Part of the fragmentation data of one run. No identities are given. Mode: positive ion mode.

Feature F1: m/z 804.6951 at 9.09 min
[745.476,6] [621.491,5] [601.518,6]
[575.504,22] [573.481,14] [547.471,6]
[493.430,12] [414.269,100] [413.264,90]
[88.113,5]

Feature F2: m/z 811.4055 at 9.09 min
[811.404,100] [808.816,1] [752.521,2]
[709.375,34] [707.525,1] [600.494,2]
[566.472,2] [538.457,1] [524.483,2]
[184.074,7]

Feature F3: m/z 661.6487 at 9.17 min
[661.646,24] [626.612,100] [383.145,5]
[360.353,5] [346.340,8] [301.141,15]
[293.208,6]

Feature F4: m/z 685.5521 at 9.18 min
[524.473,20] [496.444,39] [495.440,13]
[468.413,100] [467.410,46] [440.381,61]
[439.378,34] [412.350,41] [411.346,28]
[317.210,9]

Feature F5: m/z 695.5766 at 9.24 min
[695.577,100] [580.539,79] [369.350,35]
[327.246,4]

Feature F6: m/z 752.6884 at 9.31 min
[752.683,100] [741.590,1] [717.625,1]
[392.298,1] [369.351,2] [361.270,1]
[88.113,22] [88.079,1] [74.098,1]
[59.063,2]

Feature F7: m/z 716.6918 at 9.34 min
[716.691,100] [714.389,1] [639.616,1]
[609.258,1] [356.979,1] [59.063,17]

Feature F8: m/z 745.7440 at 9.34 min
[743.349,7] [687.568,55] [685.630,14]
[685.599,7] [680.618,7] [679.619,13]
[369.356,9] [184.075,5] [88.113,100]
[88.077,13]

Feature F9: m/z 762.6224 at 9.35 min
[745.627,12] [702.604,8] [680.622,100]
[601.518,26] [573.488,24] [545.455,21]
[519.438,16] [491.409,25] [465.394,57]
[463.378,25]

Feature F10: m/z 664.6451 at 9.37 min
[647.572,23] [369.352,100] [367.336,9]

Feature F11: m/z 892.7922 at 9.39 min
[892.785,76] [875.761,7] [857.750,100]
[839.737,8] [601.511,18] [600.505,8]
[579.527,9] [578.519,7] [577.520,9]
[575.501,16]

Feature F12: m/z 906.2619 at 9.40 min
[906.260,100] [889.237,2] [503.108,3]
[429.090,25] [415.038,2] [355.071,17]
[341.019,6] [295.103,2] [281.052,6]
[221.085,5]

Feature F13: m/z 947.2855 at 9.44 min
[947.286,100] [59.063,4]

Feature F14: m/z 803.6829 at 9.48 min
[803.677,82] [785.748,9] [743.457,5]
[413.265,100]

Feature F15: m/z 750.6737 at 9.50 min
[750.673,100] [575.501,3] [561.490,2]
[549.488,1] [493.427,1] [491.411,3]
[477.393,4] [453.391,6] [451.382,2]
[88.113,21]

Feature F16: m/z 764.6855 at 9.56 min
[764.675,100] [579.539,5] [575.498,7]
[547.469,23] [521.455,12] [519.439,11]
[493.424,28] [467.408,6] [465.391,12]
[102.129,3]

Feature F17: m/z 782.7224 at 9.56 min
[782.719,100] [765.656,4] [747.627,5]
[723.494,4] [599.499,4] [551.499,33]
[523.484,6] [523.459,3] [184.073,22]
[88.112,19]

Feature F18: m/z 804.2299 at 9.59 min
[804.232,58] [744.613,17] [611.866,22]
[499.685,32] [429.089,23] [414.268,92]
[413.266,100] [371.101,57] [355.073,38]
[281.048,24]

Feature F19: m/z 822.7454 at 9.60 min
[822.742,100] [819.608,3] [805.714,1]
[805.613,2] [787.682,4] [745.635,2]
[745.609,2] [549.486,2] [542.496,3]
[102.128,12]

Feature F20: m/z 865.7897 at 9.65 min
[848.741,32] [848.688,20] [805.597,19]
[592.500,100] [591.497,42] [578.522,61]
[577.516,26] [566.487,74] [565.480,37]
[552.508,16]

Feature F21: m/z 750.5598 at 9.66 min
[750.557,100] [733.597,1] [715.666,1]
[715.628,1] [577.534,1] [549.486,1]
[535.471,1] [477.381,1] [451.375,3]
[88.112,10]

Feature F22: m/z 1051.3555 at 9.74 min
[1051.354,100] [1016.827,7] [1000.796,14]
[991.696,9] [991.571,12] [822.631,8]
[821.668,7] [185.078,13] [184.074,51]
[88.112,18]

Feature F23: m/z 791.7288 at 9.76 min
[774.671,50] [576.507,80] [574.490,76]
[546.461,52] [518.429,92] [517.424,49]
[496.444,100] [495.441,65] [494.428,64]
[492.413,49]

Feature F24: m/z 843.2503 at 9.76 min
[826.699,68] [600.504,64] [599.502,40]
[598.491,14] [572.476,29] [571.471,19]
[548.474,31] [547.471,25] [546.459,100]
[545.456,81]

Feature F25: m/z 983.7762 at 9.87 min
[925.713,40] [923.700,100] [901.739,9]
[901.699,16] [899.716,7] [898.693,35]
[637.491,9] [505.107,8] [88.113,26]
[59.063,13]

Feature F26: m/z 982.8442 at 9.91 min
[924.708,18] [900.714,100] [897.692,5]

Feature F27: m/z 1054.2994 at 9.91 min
[1054.294,100] [1037.267,9] [577.126,6]
[503.108,17] [429.089,18] [355.070,25]
[341.019,5] [295.103,4] [281.052,13]
[221.084,8]

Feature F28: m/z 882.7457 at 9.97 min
[882.752,100] [865.728,16] [847.711,1]
[824.680,3] [601.520,2] [599.502,9]
[597.486,11] [587.503,12] [585.487,22]
[583.473,2]

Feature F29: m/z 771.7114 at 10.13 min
[771.716,100] [554.514,10] [553.510,8]
[526.481,10] [525.476,10] [524.474,5]
[498.449,18] [497.445,24] [496.442,14]
[495.443,4]

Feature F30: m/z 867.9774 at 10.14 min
[850.724,24] [799.682,100] [607.564,20]
[599.504,26] [580.518,41] [579.526,66]
[564.800,47] [563.792,39] [550.495,20]
[88.113,59]

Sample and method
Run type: pooled QC
Data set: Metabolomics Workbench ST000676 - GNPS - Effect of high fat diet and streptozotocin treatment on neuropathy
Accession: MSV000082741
